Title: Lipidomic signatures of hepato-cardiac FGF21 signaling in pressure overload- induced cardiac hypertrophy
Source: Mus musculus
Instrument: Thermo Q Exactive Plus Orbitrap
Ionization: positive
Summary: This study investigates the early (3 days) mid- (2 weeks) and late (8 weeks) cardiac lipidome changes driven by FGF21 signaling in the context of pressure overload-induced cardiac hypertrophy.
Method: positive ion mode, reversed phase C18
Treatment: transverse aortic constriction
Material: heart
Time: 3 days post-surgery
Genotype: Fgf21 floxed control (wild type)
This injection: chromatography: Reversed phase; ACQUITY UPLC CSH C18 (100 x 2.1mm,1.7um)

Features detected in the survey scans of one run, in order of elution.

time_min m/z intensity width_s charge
12.27 720.5550 1.2e6 15 1
12.27 742.5366 2.0e5 14 1
12.27 804.5907 1.6e5 16 1
12.29 764.5198 7.3e4 17 -
12.38 186.1964 7.6e4 196 -
12.39 800.5572 1.3e5 17 1
12.41 778.5757 7.8e5 15 1
12.44 641.5123 1.4e6 10 1
12.44 657.4860 3.6e5 10 1
12.44 678.6037 1.4e5 10 1
12.44 339.2890 8.8e4 13 -
12.44 601.5196 7.3e4 11 -
12.44 792.5909 6.5e4 28 -
12.45 664.5879 2.2e5 11 1
12.45 756.6356 1.8e5 12 1
12.45 337.2732 9.6e4 11 -
12.47 619.5301 7.1e4 8 -
12.47 775.6604 6.6e4 17 -
12.48 614.5489 1.2e6 10 1
12.48 778.6168 1.9e5 12 1
12.48 195.1226 1.4e5 4 -
12.48 720.6505 9.4e4 12 -
12.49 650.6200 6.9e5 12 1
12.49 636.6042 5.5e5 12 1
12.49 679.6717 4.5e5 10 1
12.49 693.6874 3.8e5 11 1
12.51 651.6403 1.5e5 10 1
12.51 630.5226 8.3e4 11 -
12.51 665.6559 8.0e4 11 -
12.52 795.6357 7.0e4 20 -
12.53 754.5754 3.4e5 16 1
12.55 195.1227 1.5e5 7 -
12.56 761.6542 3.3e5 16 1
12.56 808.5865 1.7e5 16 1
12.59 624.2368 1.8e5 10 1
12.62 833.6745 7.1e4 15 1
12.64 768.5522 9.6e5 17 1
12.64 605.5510 9.3e4 15 -
12.66 790.5342 3.0e5 16 1
12.68 872.6541 6.1e4 29 -
12.70 847.6412 6.9e4 31 -
12.72 774.5915 6.1e4 11 -
12.74 846.6373 1.2e5 38 -
12.77 195.1227 1.4e5 12 -
12.77 284.2064 8.6e4 168 -
12.79 1359.8504 6.4e4 13 1
12.80 767.5794 6.6e4 17 -
12.81 227.2061 8.8e4 82 -
12.84 195.1228 1.3e5 6 -
12.89 187.0613 6.2e4 162 -
12.94 614.5488 9.6e4 9 1
12.94 1334.8372 7.6e4 9 -
12.95 818.5680 1.3e5 13 1
12.95 833.6059 7.8e4 8 -
12.95 636.6045 6.4e4 6 -
12.97 796.5859 7.5e5 12 1
12.97 592.5670 4.9e5 10 1
12.97 856.6818 3.4e5 10 1
12.97 574.5562 2.7e5 10 1
12.97 869.6771 1.9e5 11 1
12.97 870.6973 1.9e5 10 1
12.97 855.6612 1.2e5 11 1
12.97 650.6202 7.5e4 9 -
12.97 822.6544 6.2e4 13 -
12.99 793.6131 1.9e5 11 1
12.99 828.6505 1.8e5 10 1
12.99 898.7288 1.6e5 11 1
12.99 1333.8340 9.9e4 10 -
12.99 912.7444 9.9e4 10 1
12.99 880.6129 9.6e4 14 -
13.02 822.6015 1.6e5 14 1
13.02 644.5981 1.1e5 7 1
13.03 696.6500 1.2e5 54 1
13.03 853.6766 9.9e4 10 1
13.05 772.5865 1.4e6 11 1
13.05 831.6949 8.7e5 9 1
13.05 876.6477 1.8e5 13 1
13.07 805.6794 5.3e5 7 1
13.07 813.6845 3.6e5 14 1
13.07 354.2846 3.3e5 255 -
13.07 794.5677 2.6e5 9 1
13.10 599.0098 1.2e5 8 -
13.10 756.5911 1.1e5 6 -
13.10 562.4031 1.1e5 21 -
13.10 812.6133 9.1e4 15 -
13.10 573.4400 6.8e4 22 -
13.10 432.2379 6.5e4 72 -
13.10 386.2897 6.3e4 193 -
13.12 662.5722 5.5e5 6 1
13.12 610.6246 3.3e5 25 1
13.12 623.6199 3.2e5 22 1
13.12 844.6446 2.8e5 7 -
13.12 798.6016 1.9e5 8 -
13.12 599.5035 1.8e5 15 1
13.12 570.4576 1.7e5 30 1
13.12 872.6782 1.7e5 9 -
13.12 748.2611 1.7e5 8 -
13.12 748.5126 1.6e5 8 -
13.12 614.4840 1.5e5 28 -
13.12 793.5571 1.3e5 24 -
13.12 556.4422 1.3e5 137 -
13.12 239.2247 1.3e5 80 -
13.12 600.4684 1.2e5 18 -
13.12 515.4240 1.1e5 23 -
13.12 1209.7325 1.1e5 5 -
13.12 1187.7498 9.8e4 10 1
13.12 408.3679 9.5e4 38 -
13.12 658.5105 9.4e4 21 -
13.12 352.3052 8.2e4 40 -
13.12 422.3835 8.0e4 23 -
13.12 628.4999 7.8e4 15 -
13.12 213.1905 7.2e4 66 -
13.12 226.1588 6.1e4 185 -
13.14 776.6170 9.5e5 10 1
13.14 526.4314 2.3e5 22 1
13.14 424.3629 2.1e5 93 -
13.14 468.3892 1.7e5 28 -
13.14 512.4157 1.6e5 71 -
13.14 784.5867 1.4e5 32 1
13.14 394.3523 1.3e5 27 -
13.14 1204.7771 1.2e5 12 1
13.14 448.3268 8.0e4 67 -
13.14 636.5567 7.8e4 22 -
13.14 380.3366 7.5e4 52 -
13.14 394.2797 6.6e4 83 -
13.14 402.3574 6.5e4 20 -
13.14 678.4792 6.3e4 15 -
13.17 565.5668 1.5e6 15 1
13.17 666.6874 1.2e6 13 1
13.17 762.6020 7.2e5 20 1
13.17 746.6064 7.0e5 13 1
13.17 785.6534 4.9e5 18 -
13.17 825.6837 3.8e5 8 1
13.17 438.3785 2.7e5 27 -
13.17 482.4049 2.7e5 27 1
13.17 852.5878 1.9e5 7 -
13.17 742.5751 1.8e5 7 -
13.17 811.6683 1.7e5 14 1
13.17 791.6263 1.4e5 14 -
13.17 818.6413 1.3e5 15 -
13.17 792.5904 1.2e5 31 -
13.17 584.4734 1.1e5 25 -
13.17 422.2748 9.9e4 88 -
13.17 326.3779 8.7e4 104 -
13.17 348.2013 7.6e4 46 -
13.17 170.1174 6.8e4 299 -
13.17 416.2145 6.5e4 11 -
13.17 346.3463 6.4e4 18 -
13.17 472.3270 6.1e4 31 -
13.20 772.6221 1.3e6 10 1
13.20 806.5700 9.7e5 36 1
13.20 810.6000 7.8e5 22 1
13.20 759.6381 6.9e5 18 1
13.20 786.6015 6.7e5 24 1
13.20 891.6945 6.6e5 7 -
13.20 184.0732 4.5e5 16 -
13.20 864.6472 3.7e5 7 1
13.20 905.7103 3.5e5 5 -
13.20 758.5702 2.9e5 31 1
13.20 790.5749 2.1e5 23 1
13.20 848.6346 2.0e5 7 -
13.20 860.6853 2.0e5 7 -
13.20 846.6693 2.0e5 7 -
13.20 596.5973 1.8e5 30 -
13.20 735.5734 1.6e5 24 -
13.20 496.4206 1.6e5 24 -
13.20 452.3942 1.6e5 25 -
13.20 392.2869 1.2e5 31 -
13.20 744.5903 1.0e5 17 -
13.20 372.3468 8.8e4 108 -
13.20 464.3218 8.5e4 29 -
13.20 720.5908 8.3e4 27 -
13.20 742.6193 8.0e4 10 -
13.20 472.4357 7.7e4 26 -
13.20 794.6054 6.9e4 8 -
13.23 840.6475 8.8e5 10 1
13.23 822.6358 2.3e5 8 1
13.23 540.4471 1.5e5 30 -
13.23 284.3307 1.1e5 106 -
13.23 420.2590 9.5e4 88 -
13.23 830.5689 9.2e4 34 -
13.23 227.2115 8.1e4 251 -
13.23 384.3467 6.9e4 16 -
13.23 298.3464 6.8e4 56 -
13.23 184.1695 6.8e4 171 -
13.23 256.2996 6.4e4 28 -
13.23 380.2639 6.2e4 181 -
13.23 388.2326 6.0e4 179 -
13.25 368.4245 7.5e5 118 1
13.25 612.5926 5.9e5 6 -
13.25 821.6502 4.6e5 10 1
13.25 568.5664 2.2e5 10 -
13.25 430.3887 1.9e5 24 -
13.25 450.3574 1.6e5 23 -
13.25 824.6138 1.5e5 22 -
13.25 848.5545 1.4e5 8 -
13.25 400.3780 8.6e4 38 -
13.25 185.1648 6.5e4 208 -
13.28 734.5700 3.7e5 29 -
13.28 341.3044 3.2e5 6 -
